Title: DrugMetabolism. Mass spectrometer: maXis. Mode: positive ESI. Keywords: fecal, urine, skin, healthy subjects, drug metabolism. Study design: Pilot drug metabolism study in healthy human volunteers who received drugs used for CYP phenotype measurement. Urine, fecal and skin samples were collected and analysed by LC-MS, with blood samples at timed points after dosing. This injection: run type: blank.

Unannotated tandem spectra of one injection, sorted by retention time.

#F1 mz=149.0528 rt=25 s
above 50% of base peak: m/z 149.0559
10-50%: m/z 105.0306
below 10%: m/z 89.9396; 93.0639; 98.9984; 126.9970

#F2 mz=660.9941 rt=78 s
above 50% of base peak: m/z 324.9057; 333.0710; 488.6688; 514.3868; 525.8719; 537.8088; 546.7586; 584.7224; 644.7721; 660.9872

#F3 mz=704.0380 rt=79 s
above 50% of base peak: m/z 644.0106
10-50%: m/z 645.0135
below 10%: m/z 330.9463; 450.8713; 480.3961; 602.0199; 644.0869; 646.0134

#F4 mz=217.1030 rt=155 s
above 50% of base peak: m/z 217.1031
below 10%: m/z 150.9711; 157.0274; 174.0046; 184.9933; 192.9667; 194.9661; 196.9710; 198.0212

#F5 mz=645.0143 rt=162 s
above 50% of base peak: m/z 500.8008; 557.9765; 645.0113
10-50%: m/z 232.9403; 404.8470; 449.3617; 472.9741; 498.7831; 538.8939; 601.0281

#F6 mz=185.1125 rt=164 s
above 50% of base peak: m/z 185.1131
10-50%: m/z 163.1121; 178.9894; 181.0104; 181.1262; 181.9496
below 10%: m/z 142.9590; 160.9694; 163.9413; 164.0600

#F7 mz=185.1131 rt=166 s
above 50% of base peak: m/z 181.0135; 181.1192
10-50%: m/z 121.0971; 123.0764; 134.0088; 134.9610; 144.9982; 160.9692; 162.9977; 163.1067

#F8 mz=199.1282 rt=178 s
above 50% of base peak: m/z 199.1289
10-50%: m/z 176.9753
below 10%: m/z 133.9597; 135.1083; 148.9718; 153.0981; 156.9621; 176.0036; 189.0208; 197.0355

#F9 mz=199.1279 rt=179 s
above 50% of base peak: m/z 199.1307
10-50%: m/z 158.0001; 176.9664
below 10%: m/z 80.9442; 149.0592; 157.1219; 177.9542; 182.0637; 192.9868; 196.0349

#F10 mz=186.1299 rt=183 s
above 50% of base peak: m/z 163.1140
10-50%: m/z 127.0869; 144.9942; 145.1017; 164.1129; 181.1239
below 10%: m/z 93.0301; 120.9780; 143.0989; 144.0008

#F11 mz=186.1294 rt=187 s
above 50% of base peak: m/z 163.1126; 181.1244
10-50%: m/z 107.0495; 127.0893; 136.9500; 145.1025; 163.0007; 163.9350; 164.1159; 186.1256

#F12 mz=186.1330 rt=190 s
above 50% of base peak: m/z 163.1127
10-50%: m/z 145.1027; 164.1133; 181.1217
below 10%: m/z 75.0114; 137.0508; 143.0837; 145.9204; 175.0775; 181.9499

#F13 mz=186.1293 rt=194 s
above 50% of base peak: m/z 163.1117
10-50%: m/z 93.0311; 127.0898; 162.9910; 164.1177; 181.0114; 181.1238; 181.9465; 186.1260
below 10%: m/z 95.0118

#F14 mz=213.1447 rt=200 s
above 50% of base peak: m/z 213.1447
below 10%: m/z 83.0158; 125.9864; 143.9922; 149.9367; 153.0900; 162.0018; 170.9390; 170.9818; 172.9543

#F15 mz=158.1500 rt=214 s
above 50% of base peak: m/z 158.1511
10-50%: m/z 124.9966
below 10%: m/z 87.9625; 102.0794; 115.9535; 128.9517; 136.9451; 146.9547; 153.9382

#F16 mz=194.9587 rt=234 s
above 50% of base peak: m/z 98.9822; 126.0492; 137.1348; 150.9713; 151.1030; 152.9650; 159.0790; 168.9800; 171.9644; 193.0028

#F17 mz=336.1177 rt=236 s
above 50% of base peak: m/z 336.1142
10-50%: m/z 215.9390; 222.0615; 259.9657; 270.9825; 274.0860; 334.0118
below 10%: m/z 111.9962; 270.9496; 294.0013

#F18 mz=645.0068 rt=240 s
above 50% of base peak: m/z 602.9652; 645.0049
10-50%: m/z 329.0417; 481.1106; 535.0134; 560.9607; 602.0042; 605.1755; 619.0135; 627.3372

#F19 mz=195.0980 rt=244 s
above 50% of base peak: m/z 167.0654; 195.0959
10-50%: m/z 80.9447; 143.9735; 144.1251; 144.9851; 147.0129; 155.0772; 170.9815; 184.9733

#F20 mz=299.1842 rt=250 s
above 50% of base peak: m/z 299.1833
below 10%: m/z 85.0969; 154.9699; 176.1114; 204.8823; 204.8981; 258.9218; 265.9212; 272.9453; 292.9433

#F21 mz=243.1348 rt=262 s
above 50% of base peak: m/z 243.1351
below 10%: m/z 83.0165; 135.0465; 230.9275

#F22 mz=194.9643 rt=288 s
above 50% of base peak: m/z 194.9642
10-50%: m/z 190.9811
below 10%: m/z 121.0721; 135.0406; 141.9755; 144.9699; 152.9275; 169.0850; 170.9364; 170.9793

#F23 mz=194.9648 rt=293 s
above 50% of base peak: m/z 194.9628
10-50%: m/z 135.0401; 166.9651; 172.9746
below 10%: m/z 110.0574; 168.9864; 170.9505; 176.9483; 188.9520

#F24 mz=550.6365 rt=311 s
above 50% of base peak: m/z 550.6295
10-50%: m/z 547.4846
below 10%: m/z 264.8481; 274.9353; 307.1234; 312.8756; 318.9645; 333.1974; 490.0529; 490.9951

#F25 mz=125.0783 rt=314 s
above 50% of base peak: m/z 125.0792
10-50%: m/z 116.9690

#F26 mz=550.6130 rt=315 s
above 50% of base peak: m/z 162.9981; 221.1902; 251.1098; 298.9644; 340.1110; 515.3994; 527.9449; 530.4606; 548.0734; 548.5140

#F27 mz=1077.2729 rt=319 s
above 50% of base peak: m/z 1077.2688
10-50%: m/z 301.0430; 359.0463; 371.1020; 445.1289
below 10%: m/z 225.0424; 343.0675; 356.0590; 372.0844; 430.0923

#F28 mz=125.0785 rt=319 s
above 50% of base peak: m/z 124.0816
10-50%: m/z 125.0767
below 10%: m/z 125.0345; 125.1009

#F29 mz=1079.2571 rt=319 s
above 50% of base peak: m/z 1077.2611; 1079.2537
10-50%: m/z 395.0557; 431.0934
below 10%: m/z 263.1603; 301.0591; 355.0850; 362.0342; 448.1274; 1075.2909

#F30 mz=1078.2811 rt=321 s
above 50% of base peak: m/z 300.0575; 355.0695; 356.0720; 357.0690; 372.1061; 416.0373; 1075.3191
10-50%: m/z 299.0584; 371.0968; 373.0961
